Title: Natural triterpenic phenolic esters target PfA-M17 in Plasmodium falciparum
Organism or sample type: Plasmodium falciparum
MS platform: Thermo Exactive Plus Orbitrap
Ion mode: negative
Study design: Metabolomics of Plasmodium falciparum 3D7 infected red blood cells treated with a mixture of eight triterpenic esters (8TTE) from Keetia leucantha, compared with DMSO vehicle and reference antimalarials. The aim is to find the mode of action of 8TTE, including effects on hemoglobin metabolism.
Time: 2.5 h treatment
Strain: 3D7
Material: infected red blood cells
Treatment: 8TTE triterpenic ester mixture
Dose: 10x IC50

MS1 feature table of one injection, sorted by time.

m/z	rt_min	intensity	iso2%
316.227	19.53	1.9e6	-
422.289	19.53	1.3e6	-
644.461	19.53	1.1e6	-
299.269	19.53	5.6e5	-
484.410	19.53	5.2e5	-
385.305	19.54	4.3e6	-
370.214	19.54	1.8e6	38
661.550	19.54	1.5e6	-
590.415	19.54	1.3e6	-
747.561	19.54	4.8e5	-
525.352	19.54	3.9e5	-
332.222	19.55	1.8e6	-
441.404	19.55	1.2e6	-
561.388	19.55	7.9e5	-
386.209	19.55	7.7e5	-
615.435	19.55	7.4e5	-
669.482	19.55	4.4e5	-
371.253	19.56	2.5e6	-
258.206	19.56	5.8e5	-
346.222	19.57	2.9e6	-
318.227	19.57	1.9e6	-
369.310	19.57	1.8e6	-
357.311	19.57	1.3e6	-
357.227	19.57	9.9e5	-
413.264	19.57	9.0e5	-
342.208	19.57	4.7e5	-
465.295	19.57	4.4e5	-
329.243	19.58	3.9e6	-
325.248	19.58	1.9e6	-
316.248	19.58	1.7e6	-
401.336	19.58	1.7e6	-
340.248	19.58	1.3e6	-
347.232	19.58	1.1e6	-
322.237	19.58	1.1e6	-
470.394	19.58	8.4e5	-
343.223	19.58	7.8e5	-
580.430	19.58	7.5e5	-
274.201	19.58	6.6e5	-
334.201	19.58	5.9e5	-
361.225	19.58	5.9e5	-
305.207	19.58	5.2e5	-
466.363	19.58	4.5e5	-
280.227	19.58	4.5e5	-
256.227	19.58	4.3e5	-
354.245	19.58	4.2e5	-
286.237	19.58	4.1e5	-
368.206	19.58	4.0e5	-
343.295	19.58	3.8e5	-
400.232	19.59	1.3e6	-
364.211	19.59	7.4e5	-
542.477	19.59	6.4e5	-
543.330	19.59	6.4e5	-
293.222	19.59	5.1e5	-
264.159	19.59	4.6e5	-
345.274	19.59	4.5e5	-
570.446	19.59	3.9e5	-
319.214	19.59	3.8e5	-
335.209	19.60	1.4e6	-
341.195	19.60	1.4e6	-
392.243	19.60	1.1e6	-
373.221	19.60	1.0e6	-
306.183	19.60	1.0e6	-
334.178	19.60	7.2e5	-
331.222	19.60	6.6e5	-
271.201	19.60	4.8e5	-
412.316	19.60	4.7e5	-
629.450	19.60	4.4e5	-
407.266	19.60	4.4e5	-
267.206	19.60	4.0e5	-
316.167	19.61	2.3e6	36
521.357	19.61	2.2e6	-
563.404	19.61	1.8e6	-
403.258	19.61	1.5e6	-
285.124	19.61	1.4e6	-
389.243	19.61	1.4e6	19
575.404	19.61	1.2e6	-
579.399	19.61	1.1e6	-
372.237	19.61	1.0e6	-
507.341	19.61	8.5e5	-
431.310	19.61	7.9e5	-
438.284	19.61	7.8e5	-
395.254	19.61	7.3e5	-
464.299	19.61	7.1e5	-
537.388	19.61	7.0e5	-
436.305	19.61	6.2e5	-
549.388	19.61	5.7e5	-
281.175	19.61	5.0e5	-
337.205	19.61	5.0e5	-
662.472	19.61	4.8e5	-
377.243	19.61	4.7e5	-
412.232	19.61	4.3e5	-
591.399	19.61	3.8e5	-
593.414	19.62	2.8e6	-
452.336	19.62	2.5e6	-
589.419	19.62	1.7e6	-
565.419	19.62	1.7e6	-
384.237	19.62	1.6e6	-
594.446	19.62	1.2e6	-
579.471	19.62	6.6e5	-
457.363	19.62	5.1e5	-
649.440	19.62	4.4e5	-
440.336	19.63	4.3e6	-
358.258	19.63	3.5e6	-
577.419	19.63	2.1e6	-
581.414	19.63	1.9e6	-
424.305	19.63	1.2e6	-
357.190	19.63	7.0e5	-
387.248	19.63	5.2e5	-
438.320	19.63	4.9e5	-
619.430	19.63	4.9e5	-
495.342	19.63	4.8e5	-
523.373	19.63	4.8e5	-
386.253	19.63	2.0e6	-
338.232	19.63	1.9e6	-
509.357	19.63	1.9e6	-
350.279	19.63	9.8e5	-
276.196	19.63	6.6e5	-
567.471	19.63	5.7e5	-
428.263	19.63	4.9e5	-
426.321	19.63	4.8e5	-
356.279	19.63	4.5e5	-
668.482	19.63	3.8e5	-
430.298	19.64	9.1e5	-
635.533	19.64	4.5e5	-
266.211	19.65	4.3e6	-
595.503	19.65	3.5e6	-
626.544	19.65	3.1e6	-
597.519	19.65	2.6e6	-
326.294	19.65	1.5e6	-
611.534	19.65	1.4e6	-
373.224	19.65	9.4e5	-
696.586	19.65	9.1e5	-
662.581	19.65	8.7e5	-
408.307	19.65	8.1e5	-
304.167	19.65	6.3e5	-
553.456	19.65	5.2e5	-
664.560	19.66	8.9e5	-
573.482	19.66	6.0e5	-
378.227	19.66	5.2e5	-
704.555	19.66	4.3e5	-
647.533	19.66	4.1e5	-
610.548	19.66	4.0e5	-
432.329	19.67	2.5e6	-
431.332	19.67	1.1e6	-
680.591	19.67	8.6e5	-
585.519	19.67	8.5e5	-
649.550	19.67	7.6e5	-
624.528	19.67	6.4e5	-
576.508	19.67	5.3e5	-
640.524	19.67	4.4e5	-
627.529	19.68	2.9e6	-
357.310	19.68	1.9e6	-
290.175	19.68	1.3e6	-
362.280	19.68	1.1e6	-
386.326	19.68	1.0e6	-
555.471	19.68	1.0e6	-
402.338	19.68	7.9e5	-
593.524	19.68	6.8e5	-
692.555	19.68	6.8e5	-
678.576	19.68	5.9e5	-
642.540	19.68	4.6e5	-
537.461	19.68	4.3e5	-
638.545	19.68	4.3e5	-
357.246	19.68	4.1e5	-
473.346	19.68	3.9e5	-
636.565	19.68	3.9e5	-
385.233	19.68	3.8e5	-
640.560	19.69	1.5e6	-
421.269	19.69	1.4e6	-
403.271	19.69	1.1e6	-
577.492	19.69	8.0e5	-
485.430	19.69	6.2e5	-
309.253	19.69	5.8e5	-
664.488	19.69	5.2e5	-
694.571	19.69	4.9e5	-
417.331	19.69	4.5e5	-
651.325	19.69	4.2e5	-
676.487	19.69	4.1e5	-
356.315	19.69	3.9e5	-
373.269	19.70	2.7e6	-
349.225	19.70	2.2e6	-
328.247	19.70	1.5e6	21
375.248	19.70	9.9e5	-
453.368	19.70	8.6e5	-
480.342	19.70	7.0e5	-
343.223	19.70	6.3e5	-
329.207	19.70	5.7e5	-
340.231	19.70	4.6e5	-
581.524	19.70	4.3e5	-
682.498	19.70	4.1e5	-
439.352	19.71	2.3e6	-
285.217	19.71	1.4e6	-
342.263	19.71	1.2e6	-
481.362	19.71	8.3e5	-
351.222	19.71	7.4e5	-
497.394	19.71	7.1e5	-
265.180	19.71	5.0e5	-
396.237	19.71	4.8e5	-
290.188	19.71	3.8e5	-
531.399	19.72	2.9e6	-
314.232	19.72	2.1e6	-
499.373	19.72	2.1e6	-
485.394	19.72	2.0e6	-
544.431	19.72	1.9e6	-
530.415	19.72	1.8e6	-
389.316	19.72	1.1e6	-
540.399	19.72	9.1e5	-
952.458	19.72	8.1e5	-
510.389	19.72	5.9e5	-
527.404	19.72	4.9e5	-
346.258	19.72	4.7e5	-
404.263	19.72	4.3e5	-
540.436	19.72	4.2e5	-
499.409	19.72	3.8e5	-
291.196	19.73	2.2e6	55
365.243	19.73	1.9e6	-
335.203	19.73	1.7e6	-
608.535	19.73	1.6e6	-
511.373	19.73	1.5e6	-
459.342	19.73	1.2e6	-
582.446	19.73	8.7e5	-
477.352	19.73	8.1e5	-
584.462	19.73	7.4e5	-
389.300	19.73	7.2e5	-
600.457	19.73	6.9e5	-
516.399	19.73	6.8e5	-
527.368	19.73	5.8e5	-
528.399	19.73	5.1e5	-
544.394	19.73	4.7e5	-
570.446	19.73	4.6e5	-
319.214	19.73	4.1e5	-
406.279	19.73	3.9e5	-
336.199	19.74	3.4e6	-
514.420	19.74	1.5e6	-
373.233	19.74	1.5e6	-
501.389	19.74	1.3e6	-
598.441	19.74	1.1e6	-
515.404	19.74	1.1e6	-
556.430	19.74	8.5e5	-
542.415	19.74	8.5e5	-
529.383	19.74	7.4e5	-
546.410	19.74	6.8e5	-
554.414	19.74	5.8e5	-
568.430	19.74	4.3e5	-
348.264	19.74	4.3e5	-
503.404	19.74	4.1e5	-
443.347	19.74	4.1e5	-
538.420	19.74	3.8e5	-
265.191	19.75	3.4e6	-
317.199	19.75	2.4e6	32
566.451	19.75	1.1e6	-
596.462	19.75	8.2e5	-
401.256	19.75	7.3e5	-
365.279	19.76	1.2e6	-
508.373	19.76	6.6e5	-
338.269	19.76	5.1e5	-
385.269	19.77	3.7e6	-
483.378	19.77	1.5e6	-
324.253	19.77	8.0e5	-
250.152	19.77	7.1e5	-
424.353	19.77	4.1e5	-
487.409	19.78	6.7e5	-
318.170	19.78	5.4e5	-
564.435	19.79	1.7e6	-
279.243	19.79	7.2e5	-
457.399	19.79	6.1e5	-
648.493	19.79	5.0e5	-
592.430	19.79	4.5e5	-
341.195	19.80	3.2e6	-
345.238	19.80	2.5e6	-
262.180	19.80	1.8e6	-
388.231	19.80	1.2e6	-
455.383	19.80	1.1e6	-
577.420	19.80	9.6e5	-
539.440	19.80	8.3e5	-
337.212	19.80	7.8e5	-
306.183	19.80	7.3e5	-
431.310	19.80	6.5e5	-
618.481	19.80	5.3e5	-
608.461	19.80	5.1e5	-
638.509	19.80	4.7e5	-
334.237	19.81	4.1e6	-
256.227	19.81	3.5e6	-
553.420	19.81	1.6e6	-
652.488	19.81	1.3e6	-
583.430	19.81	1.2e6	-
567.435	19.81	9.8e5	-
451.352	19.81	9.1e5	-
661.549	19.81	8.2e5	-
535.409	19.81	7.7e5	-
561.388	19.81	7.2e5	-
292.203	19.81	6.7e5	-
387.234	19.81	5.7e5	-
400.316	19.81	5.1e5	-
562.420	19.81	5.0e5	-
702.503	19.81	4.6e5	-
368.290	19.81	4.4e5	-
366.246	19.81	4.2e5	-
370.214	19.82	3.6e6	31
422.289	19.82	1.6e6	-
650.472	19.82	9.8e5	-
489.368	19.82	9.4e5	-
636.493	19.82	8.7e5	-
619.467	19.82	8.1e5	-
620.460	19.82	4.6e5	-
614.451	19.82	4.2e5	-
497.357	19.82	4.1e5	-
591.435	19.83	5.1e5	-
256.191	19.84	3.9e6	-
405.250	19.84	1.5e6	-
325.201	19.84	1.1e6	-
407.247	19.84	3.9e5	-
308.222	19.85	1.9e6	-
634.477	19.85	1.8e6	-
283.190	19.85	1.8e6	-
379.259	19.85	1.4e6	-
388.269	19.85	1.3e6	-
471.378	19.85	8.4e5	-
439.279	19.85	6.9e5	-
336.193	19.85	6.5e5	-
340.259	19.85	5.1e5	-
331.215	19.85	4.7e5	-
555.435	19.85	4.6e5	-
605.451	19.85	4.1e5	-
312.208	19.85	4.0e5	-
627.529	19.85	3.8e5	-
332.185	19.86	2.0e6	-
295.238	19.86	2.0e6	-
369.310	19.86	1.8e6	-
403.271	19.86	9.4e5	-
321.217	19.86	8.6e5	-
346.201	19.86	6.7e5	-
308.199	19.86	4.8e5	-
424.305	19.86	3.8e5	-
372.229	19.87	7.6e5	-
622.477	19.87	4.5e5	-
320.222	19.88	2.9e6	-
277.143	19.88	2.8e6	-
306.206	19.88	2.7e6	-
427.316	19.88	2.5e6	-
578.415	19.88	8.0e5	-
307.202	19.88	6.0e5	-
383.326	19.89	1.4e6	-
378.227	19.90	1.8e6	-
385.306	19.90	1.8e6	-
364.248	19.91	6.7e5	-
385.225	19.91	4.2e5	-
332.222	19.92	1.6e6	-
318.206	19.92	1.6e6	-
343.238	19.92	1.2e6	-
356.279	19.92	1.0e6	-
321.225	19.92	5.8e5	-
372.293	19.92	5.0e5	-
410.272	19.92	3.9e5	-
297.217	19.92	3.3e6	-
392.243	19.92	2.4e6	-
336.253	19.92	1.5e6	-
293.175	19.92	5.3e5	-
431.289	19.92	3.8e5	-
484.373	19.93	1.3e6	-
348.216	19.93	1.1e6	-
263.164	19.93	6.0e5	-
250.144	19.93	4.6e5	-
319.214	19.94	2.1e6	-
373.261	19.94	8.4e5	-
359.209	19.94	8.0e5	-
321.211	19.94	6.7e5	-
460.329	19.94	4.6e5	-
523.409	19.94	3.8e5	-
408.274	19.95	2.4e6	-
390.259	19.95	4.8e5	-
267.215	19.95	4.3e5	-
386.290	19.96	3.0e6	-
302.232	19.96	1.8e6	-
441.295	19.97	1.9e6	-
399.248	19.97	1.6e6	-
338.305	19.97	4.5e5	-
301.212	19.97	4.0e5	-
451.279	19.98	7.2e5	-
274.201	19.98	6.1e5	-
402.263	19.98	5.2e5	-
366.274	19.98	4.8e5	-
308.198	19.98	4.6e5	-
360.274	19.98	4.0e5	-
299.188	19.99	2.2e6	32
527.431	19.99	2.0e6	-
333.194	19.99	1.6e6	32
548.441	19.99	1.4e6	-
289.212	19.99	7.8e5	-
689.556	19.99	4.8e5	-
346.239	19.99	3.8e5	-
582.446	20.00	1.0e6	-
386.273	20.00	8.4e5	-
524.368	20.00	6.2e5	-
426.296	20.00	4.6e5	-
425.337	20.01	2.6e6	-
490.363	20.01	1.2e6	-
387.248	20.01	5.8e5	-
414.248	20.01	4.1e5	-
635.545	20.02	8.0e5	-
